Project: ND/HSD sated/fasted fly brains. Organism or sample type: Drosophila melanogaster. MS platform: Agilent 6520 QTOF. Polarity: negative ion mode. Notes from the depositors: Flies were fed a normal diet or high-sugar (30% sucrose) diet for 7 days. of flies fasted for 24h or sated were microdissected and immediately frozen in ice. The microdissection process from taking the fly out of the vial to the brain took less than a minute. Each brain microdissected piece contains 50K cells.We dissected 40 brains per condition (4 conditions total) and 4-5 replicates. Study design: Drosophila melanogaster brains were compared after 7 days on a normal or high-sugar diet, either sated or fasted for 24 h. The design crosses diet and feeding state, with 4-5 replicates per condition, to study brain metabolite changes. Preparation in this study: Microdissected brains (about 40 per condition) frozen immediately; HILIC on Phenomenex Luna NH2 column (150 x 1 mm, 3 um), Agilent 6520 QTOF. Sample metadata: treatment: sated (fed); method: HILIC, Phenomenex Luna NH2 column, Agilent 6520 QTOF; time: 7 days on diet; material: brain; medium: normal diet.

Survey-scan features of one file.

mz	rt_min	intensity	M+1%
1119.023	11.83	2.3e3	71
1092.051	11.83	2.1e3	54
1054.093	11.83	1.9e3	-
723.424	11.83	1.5e3	-
488.761	11.83	1.4e3	-
1107.368	11.83	1.2e3	-
1096.043	11.83	1.1e3	-
1181.953	11.83	1.1e3	-
1046.089	11.83	1.0e3	-
157.168	11.83	1.0e3	-
851.291	11.85	3.5e3	-
797.345	11.85	3.3e3	-
942.199	11.85	2.9e3	79
1089.055	11.85	2.8e3	-
646.492	11.85	2.6e3	-
1177.967	11.85	1.6e3	-
965.700	11.85	1.1e3	-
1125.352	11.85	1.1e3	-
1126.686	11.85	1.0e3	-
1069.409	11.85	1.0e3	-
1022.126	11.85	1.0e3	-
829.308	11.85	1.0e3	-
880.264	11.86	2.9e3	-
617.517	11.86	2.6e3	-
821.322	11.86	2.5e3	-
1004.146	11.86	1.6e3	-
1151.989	11.86	1.3e3	-
806.321	11.86	1.1e3	-
93.062	11.86	9.5e2	-
260.956	11.86	8.9e2	-
891.242	11.86	8.7e2	-
580.539	11.86	8.1e2	-
791.379	11.88	3.5e3	-
1090.053	11.88	3.5e3	45
589.541	11.88	2.5e3	-
909.233	11.88	2.5e3	-
769.369	11.88	2.0e3	63
733.409	11.88	1.8e3	-
1068.076	11.88	1.8e3	-
1066.077	11.88	1.6e3	-
860.278	11.88	1.5e3	61
1124.014	11.88	1.5e3	-
799.338	11.88	1.5e3	-
568.561	11.88	1.4e3	-
705.435	11.88	1.4e3	-
723.924	11.88	1.3e3	-
600.175	11.88	1.3e3	-
920.217	11.88	1.3e3	-
494.752	11.88	1.1e3	-
1105.375	11.88	1.1e3	-
1124.684	11.88	1.1e3	-
830.317	11.88	9.6e2	-
889.250	11.88	9.2e2	-
562.779	11.88	9.2e2	-
1035.103	11.88	8.9e2	-
542.230	11.88	8.8e2	-
831.307	11.88	8.2e2	-
998.147	11.90	3.6e3	-
1060.084	11.90	2.9e3	68
806.905	11.90	2.4e3	-
592.539	11.90	1.9e3	-
652.481	11.90	1.6e3	-
918.222	11.90	1.3e3	-
1183.963	11.90	1.0e3	-
587.544	11.90	1.0e3	-
593.535	11.90	9.5e2	-
154.985	11.90	9.1e2	-
802.332	11.91	2.9e3	-
589.546	11.91	2.3e3	-
858.281	11.91	2.3e3	-
330.941	11.91	2.1e3	-
710.422	11.91	1.6e3	-
450.665	11.91	1.6e3	-
812.311	11.91	1.6e3	-
588.555	11.91	1.6e3	-
257.959	11.91	1.2e3	-
283.007	11.91	1.1e3	-
578.198	11.91	9.8e2	-
833.305	11.91	8.6e2	-
1179.963	11.91	8.2e2	-
908.236	11.93	3.0e3	-
590.544	11.93	2.4e3	-
706.439	11.93	2.1e3	-
938.208	11.93	1.9e3	-
518.592	11.93	1.4e3	-
434.805	11.93	1.1e3	-
770.366	11.93	9.6e2	-
134.963	11.93	8.2e2	-
768.374	11.95	2.8e3	-
591.539	11.95	2.6e3	-
645.495	11.95	1.3e3	-
772.368	11.95	9.7e2	-
832.312	11.95	8.5e2	-
1065.075	11.95	8.4e2	-
274.823	11.96	2.4e3	-
879.266	11.96	1.8e3	-
568.553	11.96	1.6e3	-
966.700	11.96	1.4e3	-
814.309	11.96	1.2e3	-
744.386	11.96	1.1e3	-
784.426	11.96	9.1e2	-
946.191	11.96	8.4e2	-
518.240	11.98	3.3e3	31
1024.124	11.98	2.7e3	-
390.723	11.98	2.3e3	-
578.538	11.98	1.5e3	-
978.161	11.98	1.4e3	-
774.368	11.98	1.4e3	-
804.329	11.98	1.3e3	54
623.508	11.98	1.3e3	-
969.692	11.98	1.2e3	-
879.917	11.98	1.2e3	-
888.255	11.98	1.0e3	-
132.966	11.98	1.0e3	-
653.480	11.98	9.7e2	-
859.275	11.98	8.6e2	-
628.495	11.98	8.3e2	-
707.430	12.00	2.2e3	-
762.381	12.00	1.9e3	-
684.446	12.00	1.9e3	-
810.318	12.00	1.9e3	-
636.481	12.00	9.8e2	-
634.484	12.00	9.7e2	-
982.870	12.01	3.5e3	-
966.874	12.01	3.4e3	22
890.246	12.01	1.1e3	-
1005.132	12.01	9.9e2	-
892.249	12.01	9.8e2	-
1040.090	12.01	9.3e2	-
1108.707	12.01	8.2e2	-
822.305	12.03	3.1e3	-
826.298	12.03	2.9e3	67
250.824	12.03	2.3e3	-
976.163	12.03	2.2e3	-
787.377	12.03	2.2e3	-
708.404	12.03	1.9e3	-
918.214	12.03	1.7e3	-
1094.046	12.03	1.5e3	-
705.407	12.03	1.4e3	-
1173.987	12.03	1.3e3	-
968.695	12.03	1.3e3	-
142.024	12.03	1.3e3	-
832.287	12.03	1.1e3	-
466.678	12.03	9.8e2	-
1154.003	12.03	9.1e2	-
260.911	12.03	8.6e2	-
174.930	12.03	8.2e2	-
799.325	12.05	1.5e3	-
1152.985	12.05	9.9e2	-
885.243	12.06	2.3e3	-
316.872	12.06	2.2e3	-
944.193	12.06	1.9e3	63
1055.099	12.06	1.6e3	-
709.402	12.06	1.4e3	-
1152.002	12.06	1.4e3	-
396.863	12.06	1.3e3	-
424.678	12.06	1.2e3	-
312.891	12.06	1.1e3	-
1122.033	12.06	1.1e3	85
1151.007	12.06	1.1e3	-
636.452	12.06	1.1e3	-
906.231	12.06	1.0e3	-
252.822	12.06	1.0e3	-
657.443	12.06	9.3e2	-
688.414	12.06	9.2e2	-
257.914	12.06	9.2e2	-
789.372	12.08	3.1e3	-
1147.009	12.08	2.4e3	-
332.729	12.08	2.3e3	-
568.523	12.08	1.7e3	-
706.407	12.08	1.7e3	-
1036.103	12.08	1.6e3	-
995.882	12.08	1.6e3	-
588.515	12.08	1.6e3	-
652.452	12.08	1.5e3	-
879.256	12.08	1.5e3	-
1126.017	12.08	1.5e3	-
1174.987	12.08	1.4e3	-
172.958	12.08	1.3e3	-
770.348	12.08	1.2e3	67
686.419	12.08	1.1e3	-
494.207	12.08	9.3e2	-
372.824	12.08	9.3e2	-
1125.363	12.08	9.2e2	-
834.283	12.08	8.3e2	-
833.288	12.08	8.1e2	-
740.372	12.10	3.5e3	-
732.385	12.10	3.3e3	-
589.509	12.10	2.6e3	-
614.491	12.10	2.6e3	-
590.510	12.10	2.5e3	-
1118.036	12.10	2.4e3	-
450.626	12.10	1.9e3	-
330.898	12.10	1.9e3	-
915.218	12.10	1.8e3	-
804.312	12.10	1.6e3	-
1091.056	12.10	1.4e3	-
967.695	12.10	1.3e3	-
803.318	12.10	1.1e3	-
672.439	12.10	1.1e3	-
820.310	12.10	1.0e3	-
977.158	12.10	9.9e2	-
628.469	12.10	9.2e2	-
593.501	12.10	8.2e2	-
982.150	12.10	8.1e2	-
1038.098	12.11	1.1e3	-
1178.971	12.11	9.7e2	-
862.264	12.11	9.4e2	-
651.455	12.15	2.7e3	-
916.222	12.15	2.6e3	-
390.679	12.15	2.1e3	-
812.295	12.15	2.0e3	-
810.297	12.15	2.0e3	-
788.343	12.15	1.7e3	-
762.360	12.15	1.7e3	-
214.832	12.15	1.7e3	-
645.464	12.15	1.2e3	-
93.024	12.15	1.1e3	-
685.418	12.15	9.5e2	-
816.291	12.15	9.0e2	-
805.323	12.15	8.7e2	-
861.261	12.15	8.7e2	-
802.315	12.16	2.7e3	-
808.302	12.16	1.6e3	-
458.610	12.16	1.4e3	-
157.124	12.16	1.1e3	-
284.762	12.16	1.1e3	-
772.343	12.16	9.7e2	-
1067.071	12.16	9.4e2	-
1095.044	12.16	8.8e2	-
208.930	12.18	1.4e3	-
735.465	12.21	3.2e3	-
1084.214	12.21	2.1e3	-
941.314	12.21	2.1e3	92
707.486	12.21	1.8e3	-
1031.249	12.21	1.8e3	-
997.276	12.21	1.6e3	-
588.572	12.21	1.6e3	-
996.279	12.21	1.4e3	-
857.371	12.21	1.2e3	-
255.230	12.21	1.2e3	-
1083.216	12.21	1.1e3	-
709.481	12.21	1.1e3	-
1091.202	12.21	9.7e2	-
316.889	12.21	9.7e2	-
1006.265	12.21	9.2e2	91
917.328	12.21	8.3e2	-
1048.225	12.21	8.2e2	-
764.444	12.23	3.2e3	-
966.304	12.23	3.0e3	-
682.498	12.23	3.0e3	-
911.338	12.23	2.9e3	-
791.455	12.23	2.7e3	-
913.337	12.23	2.5e3	-
390.708	12.23	2.0e3	-
589.569	12.23	1.9e3	-
1116.187	12.23	1.8e3	-
706.489	12.23	1.7e3	-
681.503	12.23	1.7e3	-
939.316	12.23	1.6e3	-
879.363	12.23	1.4e3	-
733.471	12.23	1.4e3	-
1142.171	12.23	1.3e3	-
772.430	12.23	1.2e3	-
887.352	12.23	1.1e3	-
1120.179	12.23	1.0e3	-
1063.222	12.23	1.0e3	-
257.923	12.23	9.5e2	-
672.512	12.23	9.4e2	-
801.416	12.23	9.0e2	-
775.427	12.23	8.8e2	-
572.570	12.23	8.8e2	-
653.518	12.23	8.6e2	-
587.575	12.23	8.2e2	-
638.516	12.23	8.0e2	-
650.525	12.25	3.1e3	-
974.290	12.25	3.0e3	-
1000.274	12.25	2.6e3	82
826.397	12.25	2.5e3	62
1057.232	12.25	2.5e3	-
802.410	12.25	2.4e3	-
1029.252	12.25	2.1e3	-
739.459	12.25	2.0e3	-
1059.229	12.25	2.0e3	-
768.439	12.25	1.9e3	76
885.354	12.25	1.8e3	-
568.577	12.25	1.6e3	-
684.494	12.25	1.6e3	-
976.289	12.25	1.6e3	64
848.387	12.25	1.3e3	57
1176.148	12.25	1.2e3	103
1054.230	12.25	1.1e3	-
964.314	12.25	1.1e3	-
710.477	12.25	1.0e3	-
1173.148	12.25	9.9e2	-
156.879	12.25	9.7e2	-
1068.218	12.25	9.3e2	47
1082.215	12.25	9.3e2	-
1106.191	12.25	9.0e2	-
1038.236	12.25	8.7e2	-
785.472	12.25	8.6e2	-
1005.266	12.25	8.1e2	-
591.566	12.26	1.9e3	-
708.484	12.26	1.6e3	-
1143.167	12.26	1.6e3	-
788.435	12.26	1.6e3	-
1092.199	12.26	1.5e3	-
1114.191	12.26	1.5e3	-
1036.239	12.26	1.4e3	-
762.443	12.26	1.3e3	-
628.531	12.26	1.1e3	-
1094.197	12.26	1.1e3	-
744.454	12.26	9.7e2	-
859.366	12.26	9.6e2	-
1025.258	12.26	9.6e2	-
332.916	12.26	8.9e2	-
1022.262	12.26	8.7e2	-
830.388	12.26	8.6e2	-
582.553	12.26	8.4e2	-
1009.256	12.26	8.2e2	85
968.815	12.26	8.2e2	-
1096.195	12.26	8.2e2	-
850.384	12.28	3.4e3	-
1032.247	12.28	3.2e3	-
590.567	12.28	2.5e3	-
518.606	12.28	2.3e3	-
332.750	12.28	2.2e3	-
939.323	12.28	1.8e3	-
592.566	12.28	1.7e3	-
247.040	12.28	1.4e3	-
1062.223	12.28	1.1e3	-
692.482	12.28	1.1e3	-
1154.155	12.28	9.5e2	80
889.348	12.28	8.2e2	-
679.504	12.30	3.1e3	-
458.650	12.30	1.5e3	-
975.290	12.30	1.0e3	-
1121.186	12.30	9.9e2	85
892.342	12.30	9.9e2	74
522.598	12.30	9.7e2	-
805.426	12.30	8.0e2	-
737.462	12.31	3.4e3	-
980.271	12.31	2.5e3	31
810.395	12.31	2.3e3	-
918.330	12.31	1.4e3	-
855.979	12.31	1.0e3	-
1112.195	12.31	9.4e2	-
803.419	12.31	9.4e2	-
286.772	12.31	8.6e2	-
134.916	12.31	8.2e2	-
274.791	12.33	3.0e3	-
812.392	12.33	2.2e3	-
516.607	12.33	1.8e3	-
996.010	12.33	1.7e3	-
742.453	12.33	1.6e3	-
804.408	12.33	1.3e3	-
636.520	12.33	1.3e3	-
1124.180	12.33	1.2e3	-
276.932	12.33	8.6e2	-
330.918	12.35	2.0e3	-
686.492	12.35	1.4e3	-
284.773	12.35	1.3e3	-
462.644	12.35	1.1e3	-
890.349	12.35	1.0e3	-
820.404	12.35	1.0e3	-
342.735	12.35	1.0e3	-
948.305	12.35	9.9e2	-
132.919	12.35	9.3e2	-
1008.273	12.35	9.1e2	-
146.982	12.35	8.8e2	-
198.955	12.36	2.3e3	-
574.567	12.36	1.8e3	-
806.400	12.36	1.5e3	-
201.089	12.36	1.1e3	-
741.465	12.36	9.6e2	-
576.564	12.38	2.5e3	-
578.560	12.38	2.4e3	-
520.602	12.38	1.9e3	-
657.513	12.38	9.3e2	-
332.913	12.38	9.1e2	-
921.322	12.38	8.6e2	-
656.518	12.40	8.1e2	-
938.320	12.41	1.3e3	-
891.344	12.41	1.0e3	-
1042.228	12.41	8.1e2	-
919.326	12.43	9.3e2	-
735.489	12.45	2.4e3	-
851.397	12.45	1.8e3	-
763.469	12.45	1.6e3	-
973.298	12.45	1.2e3	-
1046.227	12.45	9.6e2	-
1033.247	12.45	9.6e2	-
1004.266	12.45	8.9e2	-
128.075	12.46	3.2e3	-
789.483	12.46	2.3e3	-
787.487	12.46	2.1e3	-
292.889	12.48	3.3e3	-
248.881	12.48	3.1e3	-
542.666	12.48	2.6e3	-
252.876	12.48	2.3e3	-
